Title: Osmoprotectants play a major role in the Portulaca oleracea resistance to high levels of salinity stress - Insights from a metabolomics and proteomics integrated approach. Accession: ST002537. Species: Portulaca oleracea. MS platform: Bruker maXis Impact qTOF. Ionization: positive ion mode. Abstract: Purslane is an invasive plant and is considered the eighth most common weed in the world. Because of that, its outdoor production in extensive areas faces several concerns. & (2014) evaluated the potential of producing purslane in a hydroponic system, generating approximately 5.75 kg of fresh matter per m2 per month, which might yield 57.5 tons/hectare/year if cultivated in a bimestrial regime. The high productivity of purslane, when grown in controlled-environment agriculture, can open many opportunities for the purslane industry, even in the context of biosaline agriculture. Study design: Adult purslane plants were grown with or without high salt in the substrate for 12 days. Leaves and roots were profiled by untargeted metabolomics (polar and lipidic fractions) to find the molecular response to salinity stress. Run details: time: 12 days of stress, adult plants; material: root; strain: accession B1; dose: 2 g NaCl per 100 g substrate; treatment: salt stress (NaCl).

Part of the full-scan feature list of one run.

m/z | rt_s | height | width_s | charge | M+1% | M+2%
1027.8 | 315 | 1.2e3 | 8 | - | - | -
308.2 | 315 | 1.0e3 | 23 | - | - | -
444.4 | 315 | 9.7e2 | 9 | - | - | -
816.6 | 315 | 8.4e2 | 19 | - | - | -
997.8 | 316 | 2.0e3 | 7 | 1 | 83 | -
967.8 | 316 | 1.5e3 | 8 | 1 | 97 | -
1013.2 | 316 | 1.3e3 | 12 | - | - | -
593.5 | 316 | 1.0e3 | 3 | - | - | -
555.4 | 316 | 1.1e3 | 11 | - | - | -
371.3 | 317 | 2.4e3 | 5 | - | - | -
984.2 | 317 | 9.0e2 | 14 | - | - | -
875.3 | 317 | 8.8e2 | 13 | - | - | -
301.1 | 317 | 1.8e3 | 14 | - | - | -
339.3 | 317 | 1.0e3 | 3 | - | - | -
797.2 | 317 | 9.8e2 | 29 | - | - | -
430.9 | 317 | 9.6e2 | 8 | - | - | -
553.4 | 317 | 8.3e2 | 4 | - | - | -
797.9 | 318 | 1.1e3 | 60 | - | - | -
751.5 | 318 | 9.2e2 | 9 | - | - | -
359.3 | 318 | 8.8e2 | 3 | - | - | -
617.5 | 319 | 1.1e3 | 3 | - | - | -
719.9 | 319 | 1.1e3 | 27 | - | - | -
550.6 | 319 | 9.4e2 | 9 | - | - | -
634.5 | 319 | 9.1e2 | 7 | - | - | -
424.9 | 319 | 1.4e3 | 87 | - | - | -
509.8 | 319 | 8.5e2 | 11 | - | - | -
327.2 | 320 | 1.7e3 | 5 | - | - | -
354.3 | 320 | 1.0e3 | 40 | - | - | -
897.6 | 320 | 8.8e2 | 6 | - | - | -
836.6 | 320 | 8.2e2 | 13 | - | - | -
308.2 | 320 | 1.0e3 | 23 | - | - | -
576.5 | 320 | 9.0e2 | 7 | - | - | -
486.3 | 321 | 8.4e2 | 6 | - | - | -
593.5 | 321 | 1.0e3 | 6 | - | - | -
954.7 | 321 | 9.4e2 | 20 | - | - | -
700.5 | 321 | 8.2e2 | 23 | - | - | -
739.9 | 321 | 8.2e2 | 15 | - | - | -
575.5 | 322 | 1.9e3 | 11 | - | - | -
327.2 | 322 | 1.5e3 | 5 | - | - | -
362.9 | 322 | 1.4e3 | 9 | - | - | -
297.9 | 322 | 1.1e3 | 29 | - | - | -
972.0 | 322 | 8.3e2 | 3 | - | - | -
868.1 | 323 | 1.1e3 | 16 | - | - | -
489.8 | 323 | 1.6e3 | 4 | 1 | 45 | -
285.0 | 324 | 2.0e3 | 25 | - | - | -
313.3 | 324 | 1.8e3 | 2 | - | - | -
471.8 | 324 | 1.7e3 | 9 | - | - | -
495.8 | 324 | 1.5e3 | 8 | - | - | -
759.2 | 324 | 1.4e3 | 49 | - | - | -
453.8 | 324 | 1.3e3 | 4 | - | - | -
309.0 | 324 | 1.1e3 | 10 | - | - | -
1223.0 | 324 | 9.9e2 | 5 | - | - | -
351.0 | 324 | 9.3e2 | 4 | - | - | -
777.9 | 325 | 1.4e3 | 35 | - | - | -
933.0 | 325 | 1.0e3 | 7 | - | - | -
623.0 | 325 | 8.8e2 | 34 | - | - | -
295.3 | 325 | 8.4e2 | 12 | - | - | -
925.7 | 325 | 1.1e3 | 17 | - | - | -
933.3 | 325 | 8.3e2 | 2 | - | - | -
437.4 | 326 | 1.4e3 | 8 | - | - | -
299.9 | 326 | 8.6e2 | 10 | - | - | -
339.3 | 326 | 1.0e3 | 8 | - | - | -
658.5 | 326 | 8.2e2 | 11 | - | - | -
797.6 | 327 | 1.2e3 | 27 | - | - | -
293.2 | 327 | 1.1e3 | 7 | - | - | -
430.9 | 327 | 9.8e2 | 5 | - | - | -
290.2 | 327 | 8.0e2 | 8 | - | - | -
955.7 | 327 | 1.0e3 | 7 | - | - | -
637.5 | 327 | 8.4e2 | 12 | - | - | -
739.8 | 327 | 8.4e2 | 4 | - | - | -
327.2 | 328 | 1.6e3 | 3 | - | - | -
362.9 | 328 | 1.3e3 | 13 | - | - | -
432.4 | 328 | 8.3e2 | 4 | - | - | -
641.5 | 329 | 1.8e3 | 10 | 1 | 51 | -
406.3 | 329 | 1.5e3 | 13 | - | - | -
723.6 | 329 | 1.4e3 | 9 | - | - | -
701.6 | 329 | 1.2e3 | 3 | - | - | -
339.3 | 329 | 1.1e3 | 14 | - | - | -
327.2 | 329 | 1.6e3 | 2 | - | - | -
642.6 | 329 | 1.3e3 | 5 | - | - | -
359.3 | 329 | 9.4e2 | 10 | - | - | -
433.3 | 330 | 9.7e2 | 11 | - | - | -
875.0 | 330 | 9.5e2 | 4 | - | - | -
835.9 | 330 | 8.7e2 | 9 | - | - | -
810.1 | 330 | 8.3e2 | 3 | - | - | -
415.4 | 331 | 9.8e2 | 6 | - | - | -
838.6 | 331 | 9.0e2 | 44 | - | - | -
636.6 | 331 | 1.8e3 | 10 | - | - | -
758.9 | 331 | 1.2e3 | 22 | - | - | -
306.9 | 331 | 9.9e2 | 76 | - | - | -
657.5 | 332 | 1.5e3 | 11 | - | - | -
438.4 | 332 | 1.2e3 | 36 | - | - | -
549.4 | 332 | 1.1e3 | 24 | - | - | -
430.9 | 332 | 8.8e2 | 6 | - | - | -
809.6 | 332 | 8.3e2 | 15 | - | - | -
780.6 | 332 | 9.8e2 | 13 | - | - | -
933.3 | 332 | 8.9e2 | 5 | - | - | -
722.6 | 333 | 2.0e3 | 11 | - | - | -
700.6 | 333 | 2.3e3 | 9 | 1 | 53 | -
285.0 | 333 | 2.0e3 | 17 | - | - | -
913.7 | 333 | 1.0e3 | 15 | - | - | -
855.3 | 333 | 9.4e2 | 29 | - | - | -
738.6 | 333 | 9.1e2 | 11 | - | - | -
868.7 | 334 | 1.2e3 | 3 | - | - | -
817.3 | 334 | 1.2e3 | 39 | - | - | -
894.3 | 334 | 1.1e3 | 72 | - | - | -
739.9 | 334 | 9.0e2 | 10 | - | - | -
301.1 | 334 | 1.9e3 | 12 | - | - | -
719.9 | 334 | 1.0e3 | 13 | - | - | -
430.9 | 334 | 9.9e2 | 3 | - | - | -
436.4 | 334 | 9.6e2 | 12 | - | - | -
984.2 | 334 | 9.4e2 | 28 | - | - | -
700.7 | 335 | 1.5e3 | 4 | - | - | -
661.8 | 335 | 9.3e2 | 4 | - | - | -
868.7 | 335 | 1.2e3 | 4 | - | - | -
797.2 | 335 | 9.2e2 | 12 | - | - | -
839.1 | 335 | 8.1e2 | 5 | - | - | -
451.3 | 336 | 2.4e3 | 9 | - | - | -
458.3 | 336 | 9.7e2 | 4 | - | - | -
751.5 | 336 | 9.3e2 | 11 | - | - | -
684.2 | 336 | 8.4e2 | 8 | - | - | -
371.3 | 337 | 2.4e3 | 3 | - | - | -
430.9 | 337 | 9.0e2 | 9 | - | - | -
307.2 | 337 | 2.2e3 | 4 | - | - | -
846.7 | 337 | 1.1e3 | 12 | - | - | -
848.7 | 337 | 8.3e2 | 5 | - | - | -
875.6 | 337 | 8.0e2 | 5 | - | - | -
289.2 | 338 | 2.2e3 | 253 | - | - | -
881.7 | 338 | 9.5e2 | 11 | - | - | -
340.3 | 338 | 8.4e2 | 5 | - | - | -
896.6 | 338 | 1.2e3 | 87 | - | - | -
327.2 | 339 | 1.9e3 | 6 | - | - | -
836.6 | 339 | 1.3e3 | 12 | - | - | -
778.6 | 339 | 1.3e3 | 53 | - | - | -
461.4 | 339 | 1.0e3 | 22 | - | - | -
495.8 | 339 | 9.5e2 | 15 | - | - | -
739.5 | 339 | 1.1e3 | 37 | - | - | -
858.7 | 339 | 1.0e3 | 14 | 1 | 83 | -
868.7 | 339 | 9.4e2 | 5 | - | - | -
1129.3 | 339 | 9.1e2 | 7 | - | - | -
430.9 | 339 | 8.6e2 | 3 | - | - | -
362.9 | 340 | 1.5e3 | 5 | - | - | -
758.9 | 340 | 1.2e3 | 28 | - | - | -
453.8 | 340 | 2.0e3 | 4 | - | - | -
327.2 | 340 | 2.0e3 | 3 | - | - | -
880.7 | 340 | 1.6e3 | 11 | - | - | -
662.1 | 340 | 1.1e3 | 16 | - | - | -
1041.7 | 340 | 1.0e3 | 18 | - | - | -
839.1 | 340 | 1.0e3 | 10 | - | - | -
336.9 | 340 | 9.3e2 | 7 | - | - | -
471.9 | 340 | 9.0e2 | 3 | - | - | -
468.4 | 340 | 8.3e2 | 7 | - | - | -
971.7 | 340 | 8.2e2 | 11 | - | - | -
441.4 | 341 | 1.5e3 | 12 | - | - | -
297.9 | 341 | 1.3e3 | 15 | - | - | -
855.6 | 341 | 1.3e3 | 93 | - | - | -
423.4 | 341 | 9.8e2 | 12 | - | - | -
952.7 | 341 | 8.2e2 | 10 | - | - | -
856.3 | 341 | 8.0e2 | 11 | - | - | -
642.8 | 341 | 1.1e3 | 10 | - | - | -
293.2 | 342 | 1.2e3 | 16 | - | - | -
330.9 | 342 | 8.2e2 | 5 | - | - | -
816.6 | 342 | 8.1e2 | 19 | - | - | -
718.8 | 342 | 8.1e2 | 3 | - | - | -
897.1 | 343 | 1.1e3 | 17 | - | - | -
700.8 | 343 | 1.0e3 | 22 | - | - | -
752.0 | 343 | 9.0e2 | 5 | - | - | -
307.2 | 343 | 2.4e3 | 6 | - | - | -
856.0 | 343 | 1.0e3 | 37 | - | - | -
874.6 | 343 | 8.1e2 | 10 | - | - | -
354.3 | 344 | 1.0e3 | 40 | - | - | -
814.6 | 344 | 8.9e2 | 7 | - | - | -
1100.3 | 344 | 9.2e2 | 16 | - | - | -
368.9 | 344 | 8.2e2 | 5 | - | - | -
758.2 | 345 | 1.0e3 | 59 | - | - | -
362.9 | 345 | 1.2e3 | 4 | - | - | -
797.2 | 345 | 9.4e2 | 20 | - | - | -
894.0 | 345 | 8.9e2 | 19 | 1 | 71 | -
430.9 | 345 | 8.6e2 | 7 | - | - | -
483.4 | 345 | 8.0e2 | 12 | - | - | -
894.6 | 346 | 1.0e3 | 36 | - | - | -
972.0 | 346 | 8.4e2 | 4 | - | - | -
327.2 | 347 | 1.7e3 | 12 | - | - | -
345.1 | 347 | 1.3e3 | 177 | - | - | -
952.7 | 347 | 1.0e3 | 13 | - | - | -
565.6 | 347 | 1.0e3 | 10 | - | - | -
657.5 | 348 | 1.2e3 | 10 | - | - | -
925.7 | 348 | 8.4e2 | 12 | - | - | -
550.6 | 348 | 9.4e2 | 17 | - | - | -
778.6 | 348 | 9.2e2 | 3 | - | - | -
323.1 | 349 | 2.5e3 | 2 | - | - | -
571.4 | 349 | 1.2e3 | 11 | - | - | -
701.2 | 349 | 9.8e2 | 4 | - | - | -
797.6 | 349 | 1.3e3 | 19 | - | - | -
433.3 | 349 | 1.0e3 | 11 | - | - | -
914.0 | 349 | 8.7e2 | 12 | - | - | -
359.3 | 349 | 8.7e2 | 14 | - | - | -
1522.0 | 350 | 2.0e3 | 6 | - | - | -
471.8 | 350 | 1.7e3 | 7 | - | - | -
453.8 | 350 | 1.2e3 | 5 | - | - | -
378.9 | 350 | 1.1e3 | 12 | - | - | -
892.5 | 350 | 1.1e3 | 11 | - | - | -
933.3 | 350 | 8.6e2 | 14 | - | - | -
984.7 | 350 | 8.0e2 | 6 | - | - | -
315.2 | 350 | 8.7e2 | 46 | - | - | -
285.0 | 351 | 1.5e3 | 2 | - | - | -
751.5 | 351 | 9.2e2 | 15 | - | - | -
468.4 | 351 | 9.0e2 | 4 | - | - | -
739.9 | 351 | 8.6e2 | 10 | - | - | -
367.1 | 351 | 8.0e2 | 4 | - | - | -
777.9 | 351 | 1.7e3 | 8 | - | - | -
893.5 | 351 | 1.7e3 | 11 | - | - | -
1013.2 | 351 | 9.1e2 | 14 | - | - | -
492.9 | 351 | 8.0e2 | 4 | - | - | -
307.2 | 352 | 2.1e3 | 5 | - | - | -
681.8 | 352 | 8.5e2 | 4 | - | - | -
816.9 | 352 | 1.3e3 | 57 | - | - | -
875.3 | 352 | 1.2e3 | 85 | - | - | -
489.8 | 352 | 1.1e3 | 6 | - | - | -
509.9 | 352 | 8.4e2 | 18 | - | - | -
874.9 | 353 | 1.1e3 | 26 | - | - | -
780.6 | 353 | 1.0e3 | 16 | - | - | -
835.9 | 353 | 9.2e2 | 13 | - | - | -
954.7 | 353 | 9.1e2 | 16 | - | - | -
952.4 | 353 | 1.0e3 | 11 | - | - | -
809.6 | 353 | 9.2e2 | 9 | - | - | -
867.6 | 354 | 1.1e3 | 27 | - | - | -
360.3 | 354 | 1.1e3 | 5 | - | - | -
971.7 | 354 | 9.5e2 | 14 | - | - | -
874.9 | 354 | 1.1e3 | 26 | - | - | -
720.5 | 354 | 8.6e2 | 14 | - | - | -
495.8 | 355 | 9.2e2 | 12 | - | - | -
313.2 | 355 | 8.6e2 | 7 | - | - | -
293.2 | 355 | 1.4e3 | 55 | - | - | -
391.4 | 355 | 9.0e2 | 2 | - | - | -
297.9 | 356 | 1.3e3 | 10 | - | - | -
339.3 | 356 | 9.9e2 | 32 | - | - | -
868.1 | 356 | 9.6e2 | 27 | - | - | -
701.2 | 356 | 8.5e2 | 6 | - | - | -
486.3 | 356 | 1.4e3 | 32 | - | - | -
430.9 | 356 | 1.1e3 | 6 | - | - | -
933.0 | 356 | 1.0e3 | 44 | - | - | -
431.2 | 356 | 9.8e2 | 44 | - | - | -
371.3 | 357 | 2.5e3 | 3 | - | - | -
313.2 | 357 | 9.6e2 | 5 | - | - | -
327.2 | 358 | 1.6e3 | 13 | - | - | -
353.3 | 358 | 8.2e2 | 3 | - | - | -
675.3 | 358 | 8.1e2 | 3 | - | - | -
778.6 | 359 | 1.1e3 | 9 | - | - | -
388.3 | 359 | 9.9e2 | 3 | - | - | -
894.6 | 359 | 9.2e2 | 16 | - | - | -
433.3 | 359 | 9.0e2 | 12 | - | - | -
662.1 | 359 | 8.8e2 | 13 | - | - | -
1042.2 | 359 | 8.6e2 | 32 | - | - | -
483.4 | 359 | 1.3e3 | 7 | - | - | -
914.0 | 359 | 8.3e2 | 8 | - | - | -
468.4 | 359 | 8.0e2 | 7 | - | - | -
856.3 | 360 | 9.0e2 | 4 | - | - | -
719.9 | 360 | 1.1e3 | 6 | - | - | -
285.0 | 361 | 1.9e3 | 15 | - | - | -
362.9 | 361 | 1.5e3 | 2 | - | - | -
875.0 | 361 | 1.2e3 | 18 | - | - | -
591.5 | 362 | 1.0e3 | 13 | - | - | -
489.8 | 362 | 8.5e2 | 3 | - | - | -
295.3 | 362 | 8.2e2 | 3 | - | - | -
607.5 | 362 | 1.4e3 | 13 | - | - | -
367.1 | 362 | 8.2e2 | 7 | - | - | -
642.8 | 363 | 9.1e2 | 8 | - | - | -
372.9 | 363 | 8.7e2 | 13 | - | - | -
752.0 | 363 | 8.0e2 | 14 | - | - | -
894.0 | 363 | 8.5e2 | 12 | - | - | -
856.0 | 363 | 8.3e2 | 27 | - | - | -
585.5 | 364 | 1.1e3 | 10 | - | - | -
1522.0 | 364 | 8.6e2 | 15 | - | - | -
294.9 | 364 | 2.5e3 | 5 | - | - | -
301.1 | 364 | 2.2e3 | 4 | - | - | -
388.3 | 364 | 1.2e3 | 25 | - | - | -
971.7 | 364 | 1.0e3 | 23 | - | - | -
430.9 | 364 | 8.5e2 | 4 | - | - | -
1012.7 | 364 | 8.4e2 | 15 | - | - | -
362.9 | 365 | 1.1e3 | 8 | - | - | -
952.7 | 365 | 1.0e3 | 11 | - | - | -
1071.7 | 365 | 8.7e2 | 3 | - | - | -
368.4 | 365 | 8.5e2 | 5 | - | - | -
720.6 | 366 | 1.7e3 | 5 | - | - | -
587.4 | 366 | 1.6e3 | 42 | - | - | -
601.5 | 366 | 1.1e3 | 13 | - | - | -
461.4 | 366 | 9.3e2 | 28 | - | - | -
313.2 | 366 | 8.8e2 | 5 | - | - | -
836.6 | 366 | 8.8e2 | 8 | - | - | -
362.9 | 367 | 1.7e3 | 8 | - | - | -
430.9 | 367 | 9.8e2 | 13 | - | - | -
482.4 | 367 | 9.4e2 | 42 | - | - | -
675.4 | 367 | 8.6e2 | 8 | - | - | -
784.6 | 367 | 9.7e2 | 11 | - | - | -
327.2 | 368 | 1.6e3 | 5 | - | - | -
382.3 | 368 | 8.2e2 | 7 | - | - | -
513.8 | 368 | 1.7e3 | 2 | - | - | -
489.8 | 368 | 1.5e3 | 7 | - | - | -
379.0 | 368 | 1.4e3 | 6 | - | - | -
531.9 | 368 | 1.1e3 | 6 | - | - | -
297.9 | 369 | 1.3e3 | 16 | - | - | -
780.6 | 369 | 1.0e3 | 39 | - | - | -
781.0 | 369 | 9.8e2 | 9 | - | - | -
933.3 | 369 | 9.4e2 | 9 | - | - | -
925.7 | 369 | 8.3e2 | 19 | - | - | -
301.1 | 369 | 1.8e3 | 5 | - | - | -
739.2 | 369 | 1.1e3 | 87 | - | - | -
497.5 | 369 | 8.8e2 | 8 | - | - | -
923.0 | 370 | 9.5e2 | 7 | - | - | -
816.6 | 370 | 9.1e2 | 10 | - | - | -
867.6 | 370 | 8.6e2 | 7 | - | - | -
413.4 | 370 | 1.5e3 | 17 | - | - | -
705.6 | 370 | 1.4e3 | 12 | - | - | -
315.2 | 370 | 9.7e2 | 13 | - | - | -
720.6 | 371 | 1.7e3 | 4 | 1 | 54 | -
778.6 | 371 | 1.1e3 | 11 | - | - | -
313.2 | 371 | 9.5e2 | 5 | - | - | -
874.6 | 371 | 9.8e2 | 11 | - | - | -
817.3 | 371 | 8.9e2 | 7 | - | - | -
633.5 | 372 | 1.5e3 | 12 | - | - | -
429.4 | 372 | 1.2e3 | 13 | - | - | -
895.7 | 372 | 1.9e3 | 11 | - | - | -
791.6 | 372 | 1.5e3 | 4 | - | - | -
683.6 | 372 | 1.5e3 | 13 | - | - | -
836.3 | 372 | 1.4e3 | 110 | - | - | -
549.4 | 372 | 1.0e3 | 33 | - | - | -
327.2 | 373 | 1.7e3 | 9 | - | - | -
372.3 | 373 | 1.2e3 | 33 | - | - | -
809.6 | 373 | 8.3e2 | 14 | - | - | -
411.4 | 373 | 8.2e2 | 10 | - | - | -
329.2 | 373 | 2.4e3 | 75 | - | - | -
894.8 | 373 | 1.8e3 | 2 | - | - | -
301.1 | 373 | 1.5e3 | 3 | - | - | -
612.6 | 373 | 1.0e3 | 9 | - | - | -
308.2 | 374 | 9.1e2 | 18 | - | - | -
952.7 | 374 | 8.9e2 | 4 | - | - | -
617.5 | 374 | 1.6e3 | 12 | 1 | 46 | -
634.5 | 374 | 8.5e2 | 9 | - | - | -
896.7 | 375 | 1.1e3 | 37 | 1 | 63 | -
791.6 | 375 | 1.4e3 | 7 | - | - | -
1071.3 | 375 | 9.5e2 | 10 | - | - | -
509.8 | 376 | 9.9e2 | 4 | - | - | -
313.2 | 376 | 8.2e2 | 5 | - | - | -
955.2 | 376 | 9.2e2 | 11 | - | - | -
872.7 | 377 | 2.2e3 | 13 | 1 | 61 | -
910.7 | 377 | 1.3e3 | 10 | - | - | -
299.9 | 377 | 8.3e2 | 4 | - | - | -
285.0 | 377 | 1.9e3 | 22 | - | - | -
816.9 | 377 | 1.2e3 | 28 | - | - | -
700.8 | 377 | 1.1e3 | 24 | - | - | -
758.6 | 377 | 9.9e2 | 23 | - | - | -
362.9 | 378 | 1.4e3 | 10 | - | - | -
913.7 | 378 | 1.1e3 | 55 | - | - | -
430.9 | 378 | 9.6e2 | 3 | - | - | -
642.5 | 378 | 8.6e2 | 5 | - | - | -
776.7 | 378 | 8.3e2 | 6 | - | - | -
301.1 | 379 | 1.4e3 | 6 | - | - | -
868.1 | 379 | 9.0e2 | 24 | - | - | -
1042.2 | 379 | 8.8e2 | 3 | - | - | -
315.2 | 379 | 8.6e2 | 10 | - | - | -
719.9 | 380 | 9.8e2 | 2 | - | - | -
835.9 | 380 | 9.1e2 | 13 | - | - | -
623.5 | 380 | 8.3e2 | 4 | - | - | -
333.1 | 380 | 8.2e2 | 7 | - | - | -
855.3 | 380 | 8.1e2 | 9 | - | - | -
972.0 | 380 | 8.6e2 | 7 | - | - | -
894.0 | 380 | 8.0e2 | 12 | - | - | -
327.2 | 381 | 2.1e3 | 6 | - | - | -
353.3 | 382 | 1.2e3 | 37 | - | - | -
894.8 | 382 | 1.8e3 | 6 | - | - | -
301.1 | 382 | 1.5e3 | 7 | - | - | -
372.3 | 382 | 1.3e3 | 63 | - | - | -
983.7 | 382 | 9.3e2 | 7 | - | - | -
430.9 | 383 | 8.9e2 | 4 | - | - | -
933.0 | 383 | 1.0e3 | 12 | - | - | -
897.1 | 383 | 9.9e2 | 17 | - | - | -
471.8 | 384 | 1.4e3 | 16 | - | - | -
339.3 | 384 | 1.1e3 | 12 | - | - | -
509.8 | 384 | 9.6e2 | 6 | - | - | -
489.8 | 384 | 8.4e2 | 8 | - | - | -
497.5 | 384 | 8.3e2 | 11 | - | - | -
954.7 | 384 | 1.0e3 | 80 | - | - | -
933.3 | 385 | 1.2e3 | 10 | - | - | -
700.5 | 385 | 1.1e3 | 23 | 1 | 63 | -
894.3 | 385 | 1.1e3 | 28 | - | - | -
810.1 | 385 | 1.1e3 | 7 | - | - | -
914.0 | 385 | 1.1e3 | 40 | - | - | -
495.8 | 386 | 8.4e2 | 17 | - | - | -
797.2 | 386 | 9.7e2 | 4 | - | - | -
817.3 | 386 | 9.2e2 | 17 | - | - | -
781.1 | 387 | 8.6e2 | 11 | - | - | -
839.1 | 387 | 1.0e3 | 27 | - | - | -
363.3 | 387 | 8.6e2 | 4 | - | - | -
1041.7 | 387 | 8.1e2 | 5 | 1 | 81 | -
926.2 | 388 | 9.1e2 | 14 | - | - | -
751.5 | 388 | 8.8e2 | 12 | - | - | -
297.9 | 388 | 1.0e3 | 7 | - | - | -
1522.0 | 388 | 9.1e2 | 6 | - | - | -
490.9 | 388 | 8.3e2 | 3 | - | - | -
